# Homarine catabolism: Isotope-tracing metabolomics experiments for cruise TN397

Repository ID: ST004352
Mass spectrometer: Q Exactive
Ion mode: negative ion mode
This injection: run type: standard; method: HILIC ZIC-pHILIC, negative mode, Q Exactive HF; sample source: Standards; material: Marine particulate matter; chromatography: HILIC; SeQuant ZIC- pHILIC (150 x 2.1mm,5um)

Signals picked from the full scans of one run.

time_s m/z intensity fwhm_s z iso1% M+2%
1113 96.0192 6.6e4 206 - - -
1113 199.0621 6.4e4 30 - - -
1113 178.0729 6.4e4 15 - - -
1113 88.0393 6.2e4 18 - - -
1113 199.0735 6.2e4 35 - - -
1113 241.0845 6.0e4 13 - - -
1113 124.0144 5.9e4 7 - - -
1113 141.0661 5.5e4 5 - - -
1113 242.1048 5.5e4 11 - - -
1113 203.0570 5.1e4 9 - - -
1113 146.0463 5.0e4 7 - - -
1113 255.1000 4.9e4 21 - - -
1113 220.0838 4.9e4 9 - - -
1113 153.0297 4.8e4 23 - - -
1113 160.0703 4.5e4 12 - - -
1113 239.1055 4.3e4 8 - - -
1113 124.0587 4.1e4 9 - - -
1113 109.0033 3.8e4 6 - - -
1113 119.0434 3.8e4 12 - - -
1113 110.0369 3.8e4 6 - - -
1113 164.9388 3.8e4 9 - - -
1114 171.1384 4.7e4 6 - - -
1114 168.0409 4.6e4 16 - - -
1115 94.9632 6.9e4 43 - - -
1115 83.0321 3.6e4 7 - - -
1116 61.0064 5.8e4 8 - - -
1116 155.0454 4.5e4 20 - - -
1116 136.0143 4.0e4 19 - - -
1117 112.0142 5.7e4 142 - - -
1117 102.0186 4.4e4 16 - - -
1117 167.0568 4.3e4 24 - - -
1119 61.0017 1.8e5 10 - - -
1120 61.0040 5.8e4 7 - - -
1120 123.0666 4.6e4 17 - - -
1120 229.0845 4.6e4 8 - - -
1120 232.0841 4.2e4 23 - - -
1121 73.0158 3.3e5 11 - - -
1121 92.0130 5.0e4 51 - - -
1121 99.0077 4.8e4 24 - - -
1121 93.0003 4.7e4 9 - - -
1121 213.0890 4.6e4 10 - - -
1121 218.0681 4.2e4 9 - - -
1121 122.0238 4.1e4 43 - - -
1122 137.0459 1.3e5 7 - - -
1122 99.0553 5.6e4 9 - - -
1122 83.0320 5.0e4 6 - - -
1122 165.0408 4.5e4 14 - - -
1122 182.0566 4.1e4 16 - - -
1123 66.0166 6.8e4 45 - - -
1123 114.0550 5.0e4 21 - - -
1123 91.0389 4.9e4 29 - - -
1123 149.0824 4.7e4 20 - - -
1123 226.8727 3.9e4 42 - - -
1124 210.0783 9.8e4 9 - - -
1124 118.0036 7.5e4 6 - - -
1124 196.0624 7.0e4 6 - - -
1124 211.0735 6.0e4 41 - - -
1124 188.0937 4.8e4 13 - - -
1124 134.0545 4.7e4 32 - - -
1124 172.0704 3.9e4 6 - - -
1124 135.0384 5.3e4 142 - - -
1124 156.0407 5.2e4 11 - - -
1124 164.0652 4.8e4 40 - - -
1126 194.9056 7.1e4 35 - - -
1126 61.0368 7.0e4 22 - - -
1126 127.0140 4.2e4 32 - - -
1127 171.1384 4.7e4 23 - - -
1127 109.0032 4.1e4 9 - - -
1128 260.8613 6.2e4 12 - - -
1129 158.9246 3.8e5 12 - - -
1130 78.9579 1.5e5 12 - - -
1131 126.0186 5.5e4 23 - - -
1131 146.9201 5.2e4 13 - - -
1131 278.8720 4.3e4 5 - - -
1132 138.9313 1.5e5 10 - - -
1132 121.0034 4.6e4 6 - - -
1132 114.0550 4.1e4 21 - - -
1133 180.0773 6.4e4 39 - - -
1133 83.0320 5.0e4 7 - - -
1134 157.0114 4.9e4 18 - - -
1134 144.0195 4.3e4 16 - - -
1136 199.0735 3.8e4 9 - - -
1137 192.0773 4.8e4 6 - - -
1137 112.0505 4.3e4 8 - - -
1137 213.0886 4.6e4 18 - - -
1137 239.1052 3.7e4 9 - - -
1138 190.0618 4.8e4 9 - - -
1139 61.0010 4.1e5 7 - - -
1139 88.0393 4.7e4 8 - - -
1139 109.0032 4.0e4 10 - - -
1140 61.0046 7.4e4 18 - - -
1140 121.0591 5.8e4 55 - - -
1140 92.0260 5.5e4 33 - - -
1140 61.0431 5.1e4 5 - - -
1140 188.0936 5.1e4 18 - - -
1141 153.0297 5.0e4 13 - - -
1142 145.0974 6.7e4 15 - - -
1143 272.9242 4.1e4 8 - - -
1144 91.0389 5.8e4 45 - - -
1144 148.1123 3.9e4 9 - - -
1144 155.0454 3.8e4 13 - - -
1145 61.0006 5.2e5 60 - - -
1145 61.0359 1.0e5 59 - - -
1146 82.9598 5.9e4 48 - - -
1147 61.0173 4.8e5 4 - - -
1147 182.0565 4.0e4 7 - - -
1148 165.0409 6.4e4 25 - - -
1148 176.0824 5.2e4 35 - - -
1148 218.0679 4.6e4 12 - - -
1148 155.0355 4.4e4 7 - - -
1148 146.0463 4.2e4 23 - - -
1148 243.1002 4.0e4 5 - - -
1148 174.9405 3.6e4 7 - - -
1150 213.0894 5.4e4 6 - - -
1150 82.0481 4.5e4 22 - - -
1150 102.9876 3.7e4 28 - - -
1151 61.0013 3.4e5 9 - - -
1151 61.0275 6.3e4 4 - - -
1151 226.8710 4.2e4 8 - - -
1151 131.0435 4.0e4 20 - - -
1152 283.2646 4.7e4 10 - - -
1153 107.0369 1.0e5 8 - - -
1153 141.0660 5.7e4 69 - - -
1153 207.9531 4.7e4 13 - - -
1153 96.0317 4.3e4 7 - - -
1154 153.0661 4.1e4 7 - - -
1155 61.0270 9.5e4 57 - - -
1155 156.9424 6.9e4 46 - - -
1155 150.9587 5.0e4 31 - - -
1156 208.9497 4.8e4 39 - - -
1156 171.1383 4.7e4 11 - - -
1157 137.0711 5.5e4 18 - - -
1157 211.9120 3.9e4 20 - - -
1158 118.0037 5.6e4 27 - - -
1158 61.9695 4.8e4 7 - - -
1158 92.0130 4.3e4 31 - - -
1158 272.9245 4.1e4 7 - - -
1158 164.0653 4.1e4 7 - - -
1159 211.0736 5.6e4 7 - - -
1159 229.0845 4.1e4 6 - - -
1159 127.0140 4.1e4 12 - - -
1159 102.9876 4.0e4 10 - - -
1160 108.0323 4.0e4 19 - - -
1161 232.0840 5.5e4 10 - - -
1161 132.0387 4.9e4 14 - - -
1161 226.0734 4.4e4 32 - - -
1161 197.0830 4.1e4 6 - - -
1161 239.1057 3.9e4 6 - - -
1162 132.9834 4.9e5 55 - - -
1162 214.0805 8.8e4 43 - - -
1162 220.0837 4.4e4 6 - - -
1162 124.0142 3.7e4 9 - - -
1163 82.9598 5.0e4 34 - - -
1163 243.0999 4.0e4 9 - - -
1163 149.9619 5.6e4 35 - - -
1163 112.0506 5.2e4 20 - - -
1163 215.0937 4.5e4 7 - - -
1163 207.0884 4.1e4 25 - - -
1164 99.0077 5.9e4 67 - - -
1165 107.0369 9.2e4 29 - - -
1165 168.0408 5.8e4 22 - - -
1165 230.1047 5.2e4 16 - - -
1165 164.0653 4.8e4 19 - - -
1165 109.0032 3.6e4 12 - - -
1166 126.0187 4.5e4 22 - - -
1166 156.0406 4.5e4 7 - - -
1166 103.0291 3.7e4 14 - - -
1169 205.1595 4.5e4 21 - - -
1171 283.2646 4.6e4 28 - - -
1172 150.9586 7.2e4 26 - - -
1172 96.0444 6.2e4 103 - - -
1172 222.9297 4.9e4 24 - - -
1172 194.9056 4.0e4 21 - - -
1173 66.0166 5.3e4 14 - - -
1173 132.0387 5.1e4 13 - - -
1173 171.1384 4.7e4 86 - - -
1173 146.0463 4.4e4 20 - - -
1174 97.0396 4.5e5 43 - - -
1174 152.0458 2.1e5 49 - - -
1174 144.0559 2.0e5 77 - - -
1174 180.0773 7.2e4 30 - - -
1174 187.0734 3.9e4 19 - - -
1174 153.0662 3.6e4 20 - - -
1176 61.0165 3.3e5 5 - - -
1176 61.1153 2.0e5 7 - - -
1176 61.0365 9.5e4 17 - - -
1176 69.0163 4.4e4 9 - - -
1176 177.0412 7.1e4 23 - - -
1176 112.0030 4.5e4 18 - - -
1178 83.0320 4.9e4 14 - - -
1179 192.0775 5.5e4 7 - - -
1179 213.0884 5.0e4 7 - - -
1179 232.0839 4.6e4 9 - - -
1179 182.0563 4.1e4 5 - - -
1179 241.0844 3.6e4 8 - - -
1180 96.9687 4.1e5 94 - - -
1180 61.0173 3.0e5 12 - - -
1180 168.0772 4.2e4 32 - - -
1180 189.0415 4.1e4 6 - - -
1180 103.0290 3.9e4 14 - - -
